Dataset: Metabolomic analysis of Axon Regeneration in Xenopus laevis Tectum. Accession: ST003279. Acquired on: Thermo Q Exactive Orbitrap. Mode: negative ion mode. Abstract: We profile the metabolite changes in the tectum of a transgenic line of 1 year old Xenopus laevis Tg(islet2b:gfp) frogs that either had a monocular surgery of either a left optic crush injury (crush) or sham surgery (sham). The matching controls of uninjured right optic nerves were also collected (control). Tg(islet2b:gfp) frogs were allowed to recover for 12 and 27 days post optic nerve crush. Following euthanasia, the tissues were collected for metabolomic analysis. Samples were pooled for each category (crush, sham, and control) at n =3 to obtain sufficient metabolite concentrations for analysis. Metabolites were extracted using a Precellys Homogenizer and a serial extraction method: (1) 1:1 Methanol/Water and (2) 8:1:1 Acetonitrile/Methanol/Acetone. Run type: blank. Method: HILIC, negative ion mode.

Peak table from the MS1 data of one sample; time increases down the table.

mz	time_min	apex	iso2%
316.727	1.50	2.4e3	-
194.988	1.53	2.1e4	-
166.832	1.53	1.2e4	-
383.157	1.53	1.1e4	-
218.817	1.53	8.6e3	-
312.731	1.53	7.1e3	-
180.878	1.53	5.1e3	-
219.090	1.53	2.9e3	-
119.946	1.53	2.6e3	-
187.860	1.61	1.2e4	-
789.577	1.67	9.9e2	-
172.083	1.70	1.7e4	-
178.880	1.70	1.4e4	-
156.056	1.70	1.2e4	-
134.868	1.70	8.4e3	-
172.081	1.70	4.2e3	-
136.865	1.70	3.0e3	-
173.828	1.70	2.7e3	-
172.063	1.70	2.5e3	-
112.996	1.70	2.3e3	-
97.898	1.70	1.8e3	-
132.851	1.70	1.6e3	-
423.233	1.70	1.3e3	-
132.852	1.70	1.2e3	-
165.018	1.70	9.8e2	-
142.896	1.72	2.0e4	-
107.993	1.72	1.6e4	-
169.833	1.72	1.4e4	-
171.831	1.72	6.7e3	-
181.860	1.72	4.3e3	-
245.853	1.72	1.6e3	-
210.900	1.72	1.5e3	-
112.991	1.72	1.4e3	-
156.871	1.72	1.2e3	-
594.323	1.76	1.7e4	-
224.803	1.76	1.7e4	-
298.943	1.76	1.6e4	-
346.214	1.76	8.9e3	-
172.082	1.76	6.8e3	-
197.802	1.76	6.1e3	-
197.812	1.76	5.8e3	-
173.117	1.76	4.1e3	-
102.956	1.76	3.9e3	-
459.291	1.76	3.2e3	-
279.056	1.76	3.2e3	-
167.005	1.76	3.0e3	-
172.027	1.76	2.7e3	-
159.866	1.76	2.3e3	-
112.997	1.76	2.2e3	-
87.729	1.76	1.3e3	-
87.730	1.76	1.2e3	-
323.014	1.76	1.2e3	-
277.184	1.76	1.0e3	-
135.019	1.80	5.7e3	-
113.017	1.80	2.4e3	-
789.558	1.80	2.0e3	-
132.019	1.80	1.4e3	-
141.005	1.80	1.1e3	-
178.880	1.84	1.7e4	-
259.001	1.84	8.5e3	-
200.871	1.84	3.1e3	-
131.035	1.84	2.9e3	-
288.087	1.84	2.0e3	-
144.019	1.84	1.3e3	-
197.733	1.84	1.0e3	-
164.102	1.84	1.0e3	-
237.099	1.87	1.9e3	-
332.123	1.87	1.4e3	-
280.983	1.87	1.4e3	-
141.893	1.87	1.2e3	-
145.994	1.87	1.2e3	-
112.977	1.91	1.0e3	-
346.872	1.91	9.7e2	-
159.878	1.94	2.3e3	-
177.865	1.98	1.9e4	-
134.867	1.98	1.2e4	-
179.863	1.98	3.8e3	-
189.892	1.98	2.5e3	-
221.795	1.98	2.1e3	-
514.335	1.98	1.6e3	-
257.768	1.98	1.5e3	-
424.211	1.98	1.3e3	-
172.075	1.98	1.0e3	-
383.167	2.03	1.0e3	-
116.927	2.06	2.2e3	-
87.732	2.06	1.3e3	-
87.731	2.06	1.2e3	-
172.147	2.10	3.7e3	-
90.009	2.10	1.9e3	-
98.948	2.10	1.8e3	-
269.987	2.10	1.7e3	-
169.992	2.10	1.5e3	-
196.811	2.12	2.1e4	-
178.880	2.12	2.1e4	-
107.993	2.12	2.1e4	-
189.931	2.12	2.1e4	-
512.329	2.12	2.0e4	-
328.128	2.12	2.0e4	-
118.004	2.12	2.0e4	-
91.001	2.12	1.9e4	-
176.817	2.12	1.8e4	-
309.959	2.12	1.8e4	-
222.080	2.12	1.7e4	-
206.012	2.12	1.6e4	-
163.839	2.12	1.6e4	-
300.097	2.12	1.6e4	-
257.819	2.12	1.6e4	-
218.817	2.12	1.5e4	-
220.814	2.12	1.5e4	-
144.894	2.12	1.5e4	-
129.975	2.12	1.4e4	-
255.822	2.12	1.3e4	-
200.805	2.12	1.3e4	-
235.926	2.12	1.3e4	-
185.865	2.12	1.1e4	-
260.141	2.12	1.1e4	-
232.109	2.12	1.1e4	-
214.880	2.12	1.0e4	-
258.916	2.12	9.9e3	-
246.125	2.12	9.9e3	-
231.932	2.12	9.8e3	-
179.902	2.12	9.7e3	-
126.880	2.12	9.5e3	-
98.906	2.12	9.5e3	-
121.003	2.12	9.3e3	-
144.893	2.12	9.2e3	-
197.803	2.12	9.0e3	-
166.004	2.12	8.5e3	-
180.878	2.12	8.2e3	-
321.103	2.12	7.6e3	-
234.761	2.12	7.5e3	-
232.764	2.12	6.8e3	-
248.887	2.12	6.8e3	-
128.877	2.12	6.7e3	-
231.071	2.12	6.6e3	-
152.925	2.12	6.4e3	-
277.131	2.12	6.0e3	-
238.858	2.12	5.8e3	-
259.817	2.12	5.4e3	-
160.838	2.12	5.3e3	-
146.891	2.12	5.3e3	-
249.099	2.12	5.2e3	-
197.889	2.12	5.2e3	-
141.867	2.12	5.1e3	-
318.087	2.12	5.0e3	-
169.873	2.12	4.8e3	-
219.091	2.12	4.8e3	-
100.904	2.12	4.5e3	-
174.864	2.12	4.5e3	-
316.801	2.12	4.4e3	-
222.830	2.12	4.4e3	-
215.868	2.12	4.4e3	-
241.758	2.12	4.4e3	-
145.941	2.12	4.3e3	-
238.093	2.12	4.3e3	-
224.827	2.12	4.1e3	-
269.746	2.12	4.1e3	-
239.760	2.12	3.8e3	-
436.072	2.12	3.7e3	-
124.954	2.12	3.6e3	-
156.873	2.12	3.6e3	-
255.771	2.12	3.5e3	-
423.208	2.12	3.5e3	-
243.755	2.12	3.5e3	-
236.081	2.12	3.5e3	-
121.912	2.12	3.3e3	-
90.979	2.12	3.3e3	-
140.004	2.12	3.2e3	-
131.035	2.12	3.2e3	-
90.994	2.12	3.1e3	-
91.011	2.12	3.1e3	-
318.798	2.12	3.1e3	-
308.770	2.12	3.1e3	-
199.799	2.12	3.0e3	-
309.067	2.12	3.0e3	-
350.008	2.12	3.0e3	-
306.773	2.12	2.9e3	-
191.929	2.12	2.8e3	-
432.097	2.12	2.8e3	-
472.039	2.12	2.7e3	-
194.855	2.12	2.7e3	-
250.884	2.12	2.7e3	-
183.920	2.12	2.7e3	-
183.848	2.12	2.7e3	-
121.010	2.12	2.6e3	-
308.171	2.12	2.6e3	-
91.876	2.12	2.6e3	-
395.176	2.12	2.5e3	-
319.979	2.12	2.4e3	-
90.998	2.12	2.4e3	-
102.901	2.12	2.4e3	-
135.075	2.12	2.3e3	-
158.072	2.12	2.3e3	-
252.014	2.12	2.1e3	-
94.003	2.12	1.9e3	-
161.864	2.12	1.8e3	-
116.024	2.12	1.8e3	-
335.992	2.12	1.7e3	-
156.996	2.12	1.7e3	-
428.122	2.12	1.6e3	-
